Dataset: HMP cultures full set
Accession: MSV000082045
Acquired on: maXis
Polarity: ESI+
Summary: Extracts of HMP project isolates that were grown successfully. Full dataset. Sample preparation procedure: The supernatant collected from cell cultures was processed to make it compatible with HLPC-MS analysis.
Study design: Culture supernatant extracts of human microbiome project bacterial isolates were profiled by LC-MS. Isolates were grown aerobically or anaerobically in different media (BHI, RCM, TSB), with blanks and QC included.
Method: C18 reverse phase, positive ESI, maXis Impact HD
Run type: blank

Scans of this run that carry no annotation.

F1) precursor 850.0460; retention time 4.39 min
808.0020 <100%>
809.0002 <13%>
563.9671 <11%>
247.9328 <8%>
850.0481 <8%>
808.1330 <7%>
228.9100 <7%>
245.9355 <7%>
175.9801 <6%>
543.9597 <5%>
317.9323 <5%>
462.3442 <5%>
246.9180 <5%>
523.9443 <5%>
635.9661 <5%>
810.0246 <5%>
205.0539 <5%>
225.0284 <4%>
300.0149 <4%>
675.9960 <4%>
411.8873 <4%>
379.0252 <4%>

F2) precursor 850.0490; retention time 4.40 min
807.9966 <100%>
809.0026 <27%>
850.0569 <16%>
675.9818 <12%>
227.9268 <12%>
319.9315 <9%>
563.9836 <9%>
695.9776 <9%>
175.9874 <7%>
212.9182 <7%>
154.9960 <6%>
411.9437 <6%>
207.9538 <6%>
836.1038 <6%>
232.9244 <6%>
134.0177 <5%>
676.9811 <5%>
460.9861 <5%>
164.9621 <5%>
191.0159 <5%>
538.5806 <5%>
639.0634 <5%>

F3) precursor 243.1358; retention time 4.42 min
243.1359 <100%>
120.0806 <18%>
230.1063 <8%>
187.1091 <6%>
114.0606 <5%>
170.0934 <4%>
200.0069 <4%>
197.1207 <4%>
201.0974 <4%>
226.1949 <4%>
205.1628 <4%>
197.0136 <4%>
157.0110 <3%>
179.0013 <3%>
213.1568 <3%>
221.0030 <3%>
176.9898 <3%>
159.9666 <3%>
170.9951 <2%>

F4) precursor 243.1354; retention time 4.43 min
243.1362 <100%>
217.1628 <7%>
211.0798 <4%>
87.0916 <4%>
132.9614 <4%>
199.1195 <4%>
154.0745 <4%>
118.9175 <3%>
120.0787 <3%>
231.0983 <3%>
194.9946 <3%>
201.0077 <3%>
204.0072 <3%>
80.9475 <3%>
180.9488 <3%>
203.0172 <3%>
135.9794 <3%>
124.0509 <3%>

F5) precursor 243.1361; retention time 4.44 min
243.1350 <100%>
182.9846 <5%>
171.0455 <5%>
86.0974 <5%>
141.1035 <5%>
121.0950 <5%>
225.1874 <4%>
81.0712 <4%>
153.9408 <4%>
191.0056 <4%>
203.0912 <4%>
176.9874 <4%>
187.0277 <4%>
187.9986 <4%>
200.0395 <4%>
101.9617 <4%>
154.0759 <4%>
84.0787 <3%>
109.1025 <3%>
197.0174 <2%>
165.0042 <2%>
241.2478 <2%>

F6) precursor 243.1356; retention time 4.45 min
243.1345 <100%>
120.0791 <19%>
182.1320 <11%>
118.8768 <10%>
199.0609 <10%>
149.1121 <9%>
163.1095 <9%>
143.0325 <9%>
207.9816 <9%>
131.0008 <7%>
180.9867 <7%>
117.9555 <6%>

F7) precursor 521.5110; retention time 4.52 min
498.4962 <100%>
442.4881 <90%>
299.0652 <39%>
507.4879 <27%>
442.9924 <24%>
508.0125 <23%>
412.9635 <16%>
267.1135 <15%>
403.8379 <15%>
95.0122 <14%>
509.9976 <14%>
296.9027 <13%>
223.8919 <13%>
262.9630 <13%>
427.0771 <13%>
121.0304 <12%>
226.0457 <12%>
310.8842 <12%>
404.4713 <12%>
407.9849 <12%>
508.4821 <12%>
469.0233 <11%>

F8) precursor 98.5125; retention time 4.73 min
87.0039 <100%>
96.0098 <26%>

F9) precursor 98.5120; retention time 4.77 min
87.0051 <100%>
96.0117 <18%>
84.0704 <15%>

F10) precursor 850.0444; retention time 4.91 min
808.0023 <100%>
808.9995 <15%>
850.0427 <14%>
675.9906 <13%>
175.9853 <10%>
227.9257 <9%>
245.9363 <7%>
250.9087 <7%>
243.9415 <6%>
247.9340 <5%>
523.9582 <5%>
235.9717 <4%>
388.7705 <4%>
248.9063 <4%>
466.9822 <4%>
244.9218 <4%>
375.9319 <4%>
427.1563 <4%>
625.9548 <4%>
234.9639 <4%>
164.9558 <4%>
212.9173 <4%>

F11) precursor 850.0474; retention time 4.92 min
808.0020 <100%>
248.9134 <12%>
808.9906 <12%>
227.9266 <10%>
810.0345 <7%>
592.0292 <7%>
695.9967 <6%>
563.9852 <6%>
566.9517 <6%>
675.9699 <6%>
356.9144 <5%>
655.9745 <5%>
232.9077 <5%>
431.9418 <5%>
282.9464 <4%>
339.9411 <4%>
391.9303 <4%>
155.9799 <4%>
235.0577 <4%>
235.9538 <4%>
243.9345 <4%>
288.9904 <4%>

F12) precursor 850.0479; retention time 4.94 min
808.0003 <100%>
809.0031 <15%>
245.9391 <11%>
675.9758 <10%>
246.9190 <9%>
850.0524 <7%>
232.9195 <6%>
236.9616 <6%>
583.9562 <5%>
248.9143 <5%>
544.9644 <5%>
340.7624 <4%>
201.9680 <4%>
690.9891 <4%>
243.9415 <4%>
256.9569 <4%>
537.0016 <4%>
543.9960 <4%>
230.9300 <4%>
359.9445 <4%>
451.9589 <4%>
670.1998 <4%>

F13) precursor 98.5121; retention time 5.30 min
87.0040 <100%>
79.0186 <12%>
95.0107 <10%>
88.0230 <8%>

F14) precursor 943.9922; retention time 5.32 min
943.9859 <100%>
319.9381 <9%>
127.0865 <7%>
262.9947 <7%>
733.0963 <6%>
865.2455 <6%>
392.0405 <6%>
162.9636 <6%>
249.1388 <6%>
404.9683 <6%>
814.9981 <6%>
861.0244 <5%>
864.0085 <5%>
270.0266 <5%>
595.9702 <5%>
788.9998 <5%>
925.8556 <5%>
355.0942 <5%>
373.1049 <5%>
854.9503 <5%>
915.9984 <5%>
221.0897 <5%>

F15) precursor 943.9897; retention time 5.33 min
943.9857 <100%>
798.4717 <8%>
118.9713 <7%>
181.0040 <7%>
397.7375 <7%>
690.8996 <7%>
114.0886 <6%>
136.9214 <6%>
303.0317 <6%>
517.4380 <5%>
160.9402 <5%>
776.8779 <5%>
506.7360 <5%>
539.9569 <5%>
881.0995 <5%>
940.9865 <5%>
260.8371 <5%>
464.4629 <5%>
843.0203 <5%>
918.9377 <5%>
677.9692 <4%>
769.6706 <4%>

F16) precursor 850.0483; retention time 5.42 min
808.0010 <100%>
809.0062 <21%>
563.9660 <7%>
675.9854 <7%>
227.9295 <6%>
810.0121 <6%>
807.9130 <4%>
228.9140 <4%>
245.9390 <4%>
246.9189 <4%>
235.9779 <4%>
256.9611 <4%>
581.0276 <4%>
391.9375 <4%>
260.9317 <4%>
809.0707 <4%>
217.0472 <4%>
814.9371 <3%>
348.9600 <3%>
708.4634 <3%>
462.0045 <3%>
812.8837 <3%>

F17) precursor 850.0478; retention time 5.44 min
807.9980 <100%>
809.0037 <30%>
850.0484 <19%>
227.9236 <15%>
245.9346 <15%>
675.9912 <13%>
451.9535 <11%>
655.9745 <7%>
299.9215 <7%>
153.9832 <6%>
731.2574 <6%>
231.0076 <5%>
247.9336 <5%>
163.9503 <5%>
216.9558 <5%>
267.0084 <5%>
356.9254 <5%>
373.1292 <5%>
183.9542 <5%>
225.0519 <5%>
225.9290 <5%>
240.9893 <5%>

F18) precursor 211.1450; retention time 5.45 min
211.1458 <100%>
86.0936 <16%>
154.0741 <14%>
185.0189 <7%>
149.0266 <6%>
114.0869 <6%>
138.1288 <5%>
99.9881 <5%>
151.0863 <5%>
187.9101 <5%>
98.0580 <5%>
158.0977 <4%>
185.1012 <4%>
198.9550 <4%>
130.1181 <4%>
150.9809 <3%>

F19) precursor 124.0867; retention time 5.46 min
124.0850 <100%>
83.0629 <13%>
84.9605 <11%>
107.0603 <9%>
115.9417 <5%>
90.9552 <5%>
106.0748 <4%>

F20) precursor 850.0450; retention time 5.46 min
808.0013 <100%>
809.0000 <28%>
850.0449 <12%>
655.9780 <11%>
693.9899 <11%>
235.9660 <10%>
227.9286 <9%>
228.9095 <8%>
246.9214 <8%>
379.0433 <7%>
96.0214 <6%>
810.0032 <6%>
319.9474 <6%>
348.0596 <6%>
411.9407 <6%>
725.8502 <6%>
451.9578 <5%>
772.4192 <5%>
357.4179 <5%>
543.9695 <5%>
675.9366 <5%>
595.0150 <5%>

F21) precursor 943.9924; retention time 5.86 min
943.9990 <100%>
290.0406 <8%>
437.9343 <8%>
505.1442 <7%>
498.4816 <7%>
130.9308 <7%>
211.1492 <6%>
408.0766 <6%>
411.4433 <6%>
587.0505 <6%>
266.9144 <6%>
288.8852 <5%>
261.9778 <5%>
342.0053 <5%>
581.0829 <5%>
678.6175 <5%>
856.9404 <5%>
214.9902 <5%>
389.1322 <5%>
406.2024 <5%>
629.8537 <5%>
754.3859 <5%>

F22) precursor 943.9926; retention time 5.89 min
943.9981 <100%>
365.0498 <9%>
212.1633 <8%>
695.0821 <8%>
770.7737 <8%>
343.0900 <7%>
670.3134 <7%>
879.9625 <7%>
377.7228 <6%>
482.2161 <6%>
812.6248 <6%>
359.0244 <6%>
749.0259 <6%>
374.9525 <6%>
298.8163 <5%>
310.0824 <5%>
429.9955 <5%>
908.2606 <5%>
192.9420 <5%>
242.9165 <5%>
249.1067 <5%>
460.8711 <5%>

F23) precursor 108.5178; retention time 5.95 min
87.0029 <100%>
96.0072 <25%>
98.0146 <14%>
98.9349 <11%>
77.9981 <9%>
90.9503 <9%>

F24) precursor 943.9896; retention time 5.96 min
943.9869 <100%>
661.4143 <10%>
219.0994 <9%>
872.4488 <9%>
894.4235 <9%>
295.0921 <9%>
475.9525 <9%>
529.9800 <9%>
455.9982 <8%>
817.9279 <8%>
445.0227 <7%>
645.8912 <7%>
792.9667 <7%>
800.9722 <7%>
142.9297 <7%>
499.6979 <7%>
510.0171 <6%>
544.9866 <6%>
941.9818 <6%>
319.0772 <6%>
370.0830 <6%>
485.1042 <6%>

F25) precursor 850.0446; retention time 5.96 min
808.0012 <100%>
808.9968 <20%>
850.0504 <13%>
675.9844 <8%>
243.9431 <7%>
244.9253 <6%>
227.9263 <6%>
563.9738 <6%>
451.9433 <5%>
245.9388 <5%>
247.9326 <5%>
366.9716 <5%>
583.9678 <5%>
175.9851 <5%>
268.0005 <5%>
289.1235 <4%>
693.9895 <4%>
228.9060 <4%>
225.0654 <4%>
299.9290 <4%>
544.9566 <4%>
409.9164 <3%>

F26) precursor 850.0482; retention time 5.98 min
807.9976 <100%>
808.9988 <22%>
675.9792 <16%>
850.0484 <11%>
807.9210 <9%>
543.9579 <8%>
563.9625 <6%>
236.9658 <5%>
247.9323 <5%>
245.9456 <5%>
248.9980 <4%>
134.9823 <4%>
300.0129 <4%>
576.0073 <4%>
111.0679 <4%>
285.1089 <4%>
182.0304 <4%>
683.7098 <4%>
810.0107 <4%>
223.0646 <3%>
232.9245 <3%>
371.8735 <3%>

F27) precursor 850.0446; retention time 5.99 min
808.0026 <100%>
809.0094 <21%>
675.9786 <11%>
850.0561 <8%>
245.9307 <8%>
809.9943 <7%>
339.9406 <5%>
225.9289 <4%>
162.9664 <4%>
694.9949 <4%>
164.9618 <4%>
505.0726 <4%>
297.0748 <4%>
371.1073 <4%>
299.9325 <4%>
125.9880 <4%>
185.9620 <4%>
276.9718 <4%>
487.9767 <4%>
228.9129 <3%>
337.9062 <3%>
402.9339 <3%>

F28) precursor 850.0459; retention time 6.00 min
808.0026 <100%>
808.9993 <24%>
850.0484 <11%>
675.9686 <9%>
227.9239 <6%>
808.0651 <6%>
319.9362 <4%>
228.9110 <4%>
348.9754 <4%>
431.9436 <4%>
533.0004 <4%>
299.9188 <4%>
809.6404 <3%>
808.7634 <3%>
229.9243 <3%>
451.9618 <3%>
318.9234 <3%>

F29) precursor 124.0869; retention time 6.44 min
124.0878 <100%>
123.0891 <11%>
124.0393 <8%>
123.9683 <3%>

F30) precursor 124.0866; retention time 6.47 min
124.0849 <100%>
79.0538 <15%>
83.0589 <12%>
106.0804 <10%>
79.0182 <8%>
100.9537 <6%>
105.0521 <6%>
113.9666 <5%>
115.9642 <5%>
84.0401 <4%>

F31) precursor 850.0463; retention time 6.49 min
807.9986 <100%>
809.0021 <18%>
675.9794 <15%>
693.9944 <7%>
850.0511 <7%>
319.9342 <5%>
410.7620 <4%>
563.9642 <4%>
248.9038 <4%>
431.9442 <4%>
583.9492 <4%>
228.9207 <3%>
788.4929 <3%>
543.9547 <3%>

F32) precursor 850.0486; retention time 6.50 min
808.0051 <100%>
809.0048 <24%>
675.9779 <20%>
563.9650 <12%>
245.9283 <10%>
359.9398 <7%>
543.9764 <7%>
250.9154 <6%>
299.9258 <6%>
810.0708 <6%>
451.9547 <6%>
460.9456 <6%>
171.9979 <5%>
655.9755 <5%>
695.9908 <5%>
236.9928 <5%>
454.9600 <5%>
228.9051 <5%>
243.9576 <5%>
319.9335 <5%>
181.9771 <4%>
206.0106 <4%>

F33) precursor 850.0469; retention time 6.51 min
808.0035 <100%>
850.0374 <18%>
655.9795 <17%>
809.0045 <14%>
563.9688 <13%>
675.9806 <12%>
228.9101 <12%>
319.9394 <11%>
695.9827 <8%>
167.9083 <8%>
246.9195 <7%>
232.9215 <7%>
676.9887 <6%>
245.9311 <6%>
153.9868 <5%>
523.9528 <5%>
603.0491 <5%>
95.0091 <5%>
182.9665 <5%>
598.8829 <5%>
205.9726 <5%>
211.9420 <5%>

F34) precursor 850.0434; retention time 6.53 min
807.9988 <100%>
675.9854 <17%>
808.9977 <16%>
431.9443 <10%>
246.9207 <10%>
437.9583 <10%>
319.9326 <9%>
185.9434 <8%>
236.9591 <7%>
175.9851 <6%>
243.9354 <6%>
850.0558 <6%>
297.9128 <6%>
548.1000 <6%>
370.9857 <6%>
543.8561 <6%>
214.8928 <5%>
411.9605 <5%>
563.9705 <5%>
543.9529 <5%>
245.9244 <5%>
384.9638 <5%>

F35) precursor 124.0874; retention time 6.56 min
124.0882 <100%>
100.0318 <6%>
90.9463 <5%>
106.0701 <5%>

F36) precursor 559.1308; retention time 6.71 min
559.1311 <100%>
301.0594 <12%>
210.0162 <8%>
224.0720 <5%>
210.9966 <5%>
303.0586 <5%>
302.2157 <4%>
501.2837 <4%>
320.8852 <4%>
551.5521 <4%>
223.0620 <4%>
373.1004 <4%>
291.9631 <3%>
150.0402 <3%>
285.0009 <3%>
519.2056 <3%>
278.9616 <3%>
373.0618 <3%>
313.2026 <3%>
269.9946 <3%>
299.0597 <3%>
185.0086 <3%>

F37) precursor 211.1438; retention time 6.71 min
211.1457 <100%>
86.0964 <10%>
115.9976 <8%>
98.0560 <7%>
114.0874 <7%>
175.1485 <7%>
123.0429 <7%>
154.0720 <7%>
129.0688 <5%>
169.0915 <5%>
126.0763 <5%>
193.1275 <5%>

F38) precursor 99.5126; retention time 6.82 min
97.0088 <100%>
88.0058 <48%>
86.9997 <21%>
98.0053 <18%>
93.0018 <14%>
79.0065 <13%>
90.9466 <10%>

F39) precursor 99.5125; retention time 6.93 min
97.0102 <100%>
88.0036 <60%>
87.0024 <21%>
91.9925 <15%>
97.9985 <14%>
82.0289 <12%>
89.0031 <10%>

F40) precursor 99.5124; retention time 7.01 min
88.0046 <100%>
97.0104 <95%>
98.0063 <66%>
89.0569 <13%>
87.0061 <12%>
83.0580 <9%>

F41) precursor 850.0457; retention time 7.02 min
808.0008 <100%>
809.0087 <20%>
675.9695 <13%>
850.0424 <12%>
245.9414 <9%>
228.9134 <6%>
809.9944 <6%>
451.9420 <5%>
246.9194 <5%>
359.9519 <4%>
299.9275 <4%>
563.9763 <4%>
807.9183 <4%>
808.0980 <4%>
461.0089 <4%>
671.3290 <4%>
350.9749 <3%>
175.9856 <3%>
787.5229 <3%>

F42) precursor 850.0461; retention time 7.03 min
807.9999 <100%>
850.0403 <17%>
809.0040 <13%>
543.9621 <10%>
245.9376 <9%>
675.9827 <7%>
225.9319 <6%>
210.9180 <4%>
206.9981 <4%>
246.9194 <4%>
247.9240 <4%>
408.9938 <4%>
212.9181 <4%>
563.9744 <4%>
254.9964 <3%>
248.8928 <3%>
808.1191 <3%>
137.0981 <3%>
357.9468 <3%>

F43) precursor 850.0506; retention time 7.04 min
808.0013 <100%>
809.0134 <12%>
850.0432 <12%>
543.9707 <5%>
227.9218 <4%>
248.9186 <4%>
675.9824 <4%>
342.9449 <4%>
518.8824 <3%>
693.9875 <3%>
237.9461 <3%>

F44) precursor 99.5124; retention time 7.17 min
97.0108 <100%>
88.0041 <57%>
87.0041 <34%>
78.9965 <14%>
84.9949 <14%>
91.0054 <11%>
89.0023 <10%>
86.9373 <9%>
79.9925 <8%>
98.0082 <7%>
90.9481 <4%>

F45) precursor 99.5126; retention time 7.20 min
97.0089 <100%>
88.0047 <57%>
78.9993 <39%>
96.0092 <25%>
87.0056 <15%>
83.9912 <12%>
89.0036 <11%>
77.9989 <9%>
98.0041 <7%>

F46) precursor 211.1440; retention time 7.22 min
211.1458 <100%>
86.0964 <28%>
114.0904 <9%>
115.9632 <9%>
107.0871 <8%>
154.0721 <8%>
160.9635 <7%>
147.9475 <7%>
168.9593 <7%>
137.0596 <5%>
170.9733 <5%>
188.9251 <4%>
175.0023 <4%>

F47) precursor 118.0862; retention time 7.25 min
118.0879 <100%>
91.0529 <11%>
95.9438 <11%>
104.9404 <7%>

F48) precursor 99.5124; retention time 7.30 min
97.0102 <100%>
98.0074 <46%>
89.0070 <32%>
78.9982 <23%>
79.9964 <16%>
82.9946 <11%>
88.0998 <11%>
88.0075 <10%>
80.9756 <9%>
92.9447 <6%>
90.0458 <4%>

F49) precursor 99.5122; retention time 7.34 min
88.0054 <100%>
97.0087 <95%>
98.0065 <45%>
93.0022 <27%>
79.0006 <20%>
82.0134 <11%>
77.9998 <9%>
87.0050 <9%>
82.0272 <8%>
92.9478 <8%>
79.1095 <7%>
79.0186 <6%>
79.0633 <6%>

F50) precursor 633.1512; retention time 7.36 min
633.1509 <100%>
357.0683 <10%>
373.0946 <6%>
282.0531 <6%>
261.0735 <5%>
372.1089 <5%>
574.6991 <5%>
208.0354 <5%>
281.0525 <5%>
299.0330 <5%>
223.0653 <4%>
379.1942 <4%>
209.0276 <4%>
361.0177 <4%>
631.3627 <4%>
207.0330 <4%>
585.7161 <4%>
151.0341 <4%>
526.4832 <4%>
596.6665 <4%>
266.9923 <3%>
564.0137 <3%>

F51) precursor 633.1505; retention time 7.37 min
633.1497 <100%>
224.0638 <14%>
355.0795 <12%>
135.1186 <12%>
445.1211 <11%>
357.0640 <10%>
225.0406 <9%>
223.0602 <9%>
543.7204 <9%>
503.4071 <8%>
249.0961 <8%>
364.9979 <8%>
440.2975 <8%>
298.0765 <7%>
177.9485 <7%>
185.0505 <7%>
269.8127 <7%>
337.1057 <7%>
373.1154 <7%>
244.8268 <6%>
425.9925 <6%>
431.9805 <6%>

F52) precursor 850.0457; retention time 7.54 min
807.9990 <100%>
809.0081 <32%>
850.0491 <12%>
175.9902 <8%>
227.9224 <8%>
245.9340 <8%>
807.9061 <7%>
167.9387 <7%>
675.9749 <7%>
563.9695 <6%>
360.9336 <6%>
244.9206 <5%>
250.9149 <5%>
128.0889 <4%>
468.9750 <4%>
809.9924 <4%>
309.0910 <4%>
808.6128 <4%>
655.9688 <4%>
411.9441 <4%>
677.7080 <4%>
216.9491 <3%>

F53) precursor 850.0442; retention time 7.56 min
808.0006 <100%>
809.0132 <13%>
850.0491 <13%>
675.9761 <12%>
245.9394 <6%>
543.9603 <6%>
299.9246 <4%>
810.0032 <3%>
300.0747 <3%>
154.9989 <3%>
696.0005 <3%>
297.9343 <3%>

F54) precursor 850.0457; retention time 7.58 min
807.9976 <100%>
850.0512 <15%>
809.0024 <11%>
675.9801 <7%>
245.9356 <7%>
319.9364 <5%>
230.9236 <5%>
227.9211 <4%>
258.9502 <4%>
228.9191 <4%>
543.9601 <4%>
606.4871 <4%>
236.9631 <3%>
299.3035 <3%>
175.9835 <3%>
225.9292 <3%>
232.9372 <3%>

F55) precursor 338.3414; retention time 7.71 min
338.3452 <100%>
111.1186 <38%>
83.0843 <33%>
321.3118 <29%>
81.0680 <19%>
97.0992 <14%>
95.0887 <13%>
114.0905 <11%>
177.0639 <10%>
241.2238 <10%>
300.8869 <10%>
97.0646 <10%>
223.2019 <10%>
249.1103 <10%>
280.2711 <10%>
322.3135 <10%>
151.9331 <10%>
198.1973 <10%>
304.0345 <10%>
140.1044 <9%>
96.0785 <9%>
108.9640 <9%>

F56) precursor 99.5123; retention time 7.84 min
97.0085 <100%>
88.0053 <60%>
98.0077 <35%>
79.9958 <22%>
83.0509 <10%>
82.0249 <9%>
87.9581 <9%>

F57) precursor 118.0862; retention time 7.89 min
118.0857 <100%>
76.9351 <4%>

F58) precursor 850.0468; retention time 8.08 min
807.9980 <100%>
809.0001 <17%>
212.9143 <16%>
850.0565 <14%>
245.9336 <10%>
675.9868 <8%>
246.9219 <8%>
248.9185 <7%>
243.9457 <5%>
227.9314 <5%>
676.9816 <4%>
175.9863 <4%>
359.9435 <4%>
693.9868 <4%>
807.9006 <4%>
244.9262 <4%>
228.9041 <4%>
303.8207 <3%>
105.0289 <3%>
238.9583 <3%>
557.4868 <3%>
164.9599 <3%>

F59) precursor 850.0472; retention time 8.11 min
807.9986 <100%>
809.0032 <16%>
245.9352 <10%>
246.9175 <7%>
675.9847 <6%>
299.9285 <6%>
228.9079 <5%>
543.9637 <4%>
846.1076 <3%>
695.9810 <3%>

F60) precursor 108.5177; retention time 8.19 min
82.0644 <100%>
89.0073 <72%>
87.0038 <41%>
96.0113 <24%>
